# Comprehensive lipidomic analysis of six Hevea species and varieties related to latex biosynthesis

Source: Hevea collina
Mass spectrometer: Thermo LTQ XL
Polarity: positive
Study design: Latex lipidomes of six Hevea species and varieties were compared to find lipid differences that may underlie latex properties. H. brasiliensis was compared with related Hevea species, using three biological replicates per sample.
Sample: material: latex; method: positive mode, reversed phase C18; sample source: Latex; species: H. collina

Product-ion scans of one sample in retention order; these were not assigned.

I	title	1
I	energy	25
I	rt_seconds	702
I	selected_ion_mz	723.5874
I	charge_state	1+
ProductMz|abundance %
145.821|12
224.872|13
253.836|10
253.864|13
340.319|15
372.391|11
373.283|12
488.440|11
528.809|11
662.805|11
723.589|100

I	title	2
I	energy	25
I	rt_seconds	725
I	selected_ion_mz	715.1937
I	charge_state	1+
ProductMz|abundance %
121.028|100
155.069|16
191.908|17
197.895|16
235.045|16
284.191|19
333.412|19
434.742|16
436.106|19
578.191|16
625.751|16
697.183|92

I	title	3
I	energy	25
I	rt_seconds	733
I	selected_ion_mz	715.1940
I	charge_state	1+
ProductMz|abundance %
105.080|14
121.028|75
153.989|15
162.049|14
166.953|15
167.857|17
168.066|13
294.333|15
316.087|14
385.943|15
697.186|100

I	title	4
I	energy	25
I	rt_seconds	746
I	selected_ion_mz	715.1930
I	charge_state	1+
ProductMz|abundance %
107.019|13
121.028|87
294.877|14
349.968|15
372.092|15
463.922|17
519.085|14
559.195|12
584.351|15
657.561|15
697.183|100

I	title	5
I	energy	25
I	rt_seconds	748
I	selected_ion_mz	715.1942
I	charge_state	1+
ProductMz|abundance %
121.028|81
688.926|13
697.181|100

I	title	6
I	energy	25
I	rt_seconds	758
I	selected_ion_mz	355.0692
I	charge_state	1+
ProductMz|abundance %
128.107|11
133.104|16
143.087|11
245.838|9
303.025|12
320.277|9
355.070|100

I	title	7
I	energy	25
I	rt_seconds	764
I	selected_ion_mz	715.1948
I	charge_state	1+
ProductMz|abundance %
121.028|100
129.151|16
237.820|15
240.295|17
251.716|17
297.892|16
352.437|23
367.294|20
384.932|18
431.851|16
528.422|16
547.669|17
561.758|21
683.946|16
697.179|89

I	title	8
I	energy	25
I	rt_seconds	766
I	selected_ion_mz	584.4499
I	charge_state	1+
ProductMz|abundance %
102.962|16
130.905|17
184.936|17
193.977|17
203.220|20
315.781|16
328.677|20
340.320|64
369.304|17
431.159|19
515.931|21
527.555|17
582.616|28
584.449|100

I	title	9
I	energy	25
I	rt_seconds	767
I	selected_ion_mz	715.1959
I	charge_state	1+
ProductMz|abundance %
121.028|64
141.894|13
288.303|12
340.050|13
340.147|14
369.102|13
401.351|14
405.338|12
495.171|14
515.220|15
566.466|14
697.184|100

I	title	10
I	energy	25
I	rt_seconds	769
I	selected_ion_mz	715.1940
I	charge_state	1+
ProductMz|abundance %
117.864|13
121.028|88
151.896|13
175.072|12
322.149|13
381.981|12
480.975|13
518.362|12
559.629|13
697.184|100

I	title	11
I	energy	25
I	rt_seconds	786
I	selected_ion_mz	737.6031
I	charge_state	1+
ProductMz|abundance %
101.971|3
116.107|29
121.162|3
257.067|4
314.831|3
340.324|9
461.825|3
498.096|3
539.973|3
582.822|4
614.552|3
692.219|3
737.603|100

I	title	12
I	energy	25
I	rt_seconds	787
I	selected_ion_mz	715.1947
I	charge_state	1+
ProductMz|abundance %
121.028|63
147.840|12
174.968|9
317.159|13
317.254|11
368.864|11
410.237|13
462.264|10
537.771|12
680.544|12
697.187|100
702.152|11

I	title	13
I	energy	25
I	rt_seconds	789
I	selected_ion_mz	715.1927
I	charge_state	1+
ProductMz|abundance %
100.040|12
108.119|10
112.963|11
121.028|87
166.056|11
308.684|11
327.875|13
399.245|13
411.147|11
422.456|11
446.340|13
585.464|13
697.181|100

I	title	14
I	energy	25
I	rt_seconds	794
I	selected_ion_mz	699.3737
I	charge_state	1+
ProductMz|abundance %
119.085|100
121.028|92
167.110|13
378.736|14
382.451|14
430.315|13
455.373|13
506.113|12
627.947|14
697.189|55

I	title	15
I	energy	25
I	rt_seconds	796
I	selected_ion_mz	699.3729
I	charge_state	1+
ProductMz|abundance %
100.009|9
119.085|100
121.028|74
138.038|11
176.977|11
224.190|11
269.714|10
335.392|11
354.994|11
410.328|13
504.944|10
648.506|11
697.193|36

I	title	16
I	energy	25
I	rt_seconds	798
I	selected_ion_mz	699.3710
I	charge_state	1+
ProductMz|abundance %
119.085|100
121.028|95
157.107|15
158.900|14
183.959|13
189.134|12
222.923|12
306.833|14
464.894|17
697.185|34

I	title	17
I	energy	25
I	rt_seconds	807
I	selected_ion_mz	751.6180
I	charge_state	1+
ProductMz|abundance %
102.919|7
184.164|7
184.962|8
224.075|8
224.970|8
287.134|8
322.809|8
325.863|8
368.355|17
372.843|6
392.190|8
421.277|8
424.823|8
540.810|7
751.619|100

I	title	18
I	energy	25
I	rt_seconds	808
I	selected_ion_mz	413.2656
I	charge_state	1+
ProductMz|abundance %
105.002|10
135.074|9
237.117|10
279.340|10
399.365|10
413.265|100

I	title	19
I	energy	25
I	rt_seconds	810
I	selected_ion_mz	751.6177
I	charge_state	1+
ProductMz|abundance %
111.897|6
125.020|6
157.879|5
184.168|7
241.760|5
312.073|7
368.350|24
440.338|6
751.617|100

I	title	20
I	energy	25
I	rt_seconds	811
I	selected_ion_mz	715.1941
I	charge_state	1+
ProductMz|abundance %
121.028|100
142.156|11
142.164|11
145.920|12
189.823|11
360.725|13
365.169|13
397.327|11
461.752|13
593.106|13
672.320|12
697.185|96

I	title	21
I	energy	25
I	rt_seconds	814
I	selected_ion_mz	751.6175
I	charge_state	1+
ProductMz|abundance %
249.051|8
272.751|9
290.229|12
317.702|9
320.739|9
368.349|20
539.934|11
569.372|13
588.579|10
680.510|9
690.513|9
695.559|8
751.619|100

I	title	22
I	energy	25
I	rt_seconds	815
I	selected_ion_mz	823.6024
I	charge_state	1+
ProductMz|abundance %
118.982|13
118.987|12
128.844|13
137.829|15
141.974|14
189.886|14
215.013|14
248.215|15
340.072|14
340.323|18
464.901|13
557.528|15
623.497|22
823.602|100

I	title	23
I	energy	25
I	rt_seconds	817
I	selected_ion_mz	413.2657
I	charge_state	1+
ProductMz|abundance %
105.863|10
139.056|13
193.045|12
334.269|11
413.266|100

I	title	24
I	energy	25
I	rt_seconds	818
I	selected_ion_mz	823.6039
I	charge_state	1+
ProductMz|abundance %
120.091|14
219.980|14
247.884|14
256.738|14
302.881|14
340.320|27
345.681|13
368.202|14
491.189|15
599.718|14
616.464|14
823.598|100

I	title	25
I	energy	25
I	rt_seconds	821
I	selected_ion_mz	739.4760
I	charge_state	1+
ProductMz|abundance %
119.085|100
155.839|13
252.763|15
375.223|15
386.833|16
472.923|16
496.563|13
499.492|16
518.835|18
593.007|13
655.179|18
671.846|15
739.485|20

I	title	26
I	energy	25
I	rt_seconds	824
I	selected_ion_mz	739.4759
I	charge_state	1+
ProductMz|abundance %
119.085|100
135.139|11
197.131|11
205.046|12
267.774|11
275.951|11
289.329|10
289.351|11
328.174|11
389.440|13
451.432|14
458.738|12
623.412|14
721.321|13
739.485|20

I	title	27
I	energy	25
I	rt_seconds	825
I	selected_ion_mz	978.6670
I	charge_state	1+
ProductMz|abundance %
116.886|69
119.875|79
144.913|76
239.851|74
262.072|80
298.910|73
328.337|70
328.373|70
329.200|77
411.136|69
437.116|85
484.852|69
586.468|88
778.548|86
796.836|83
834.499|86
836.760|76
862.199|100
898.014|85
928.208|76

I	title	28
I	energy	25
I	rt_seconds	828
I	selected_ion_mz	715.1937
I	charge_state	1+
ProductMz|abundance %
121.028|64
123.855|9
135.060|10
146.069|9
208.188|8
339.905|9
345.664|9
377.761|10
383.008|9
545.086|11
588.815|10
647.001|10
651.977|10
697.182|100

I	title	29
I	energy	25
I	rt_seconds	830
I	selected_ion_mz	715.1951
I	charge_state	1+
ProductMz|abundance %
121.028|94
126.940|12
305.109|12
594.906|11
647.491|13
697.184|100

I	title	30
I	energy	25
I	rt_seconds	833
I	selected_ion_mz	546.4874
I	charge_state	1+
ProductMz|abundance %
226.148|8
253.915|8
265.792|8
265.967|8
428.391|7
457.995|10
546.488|100
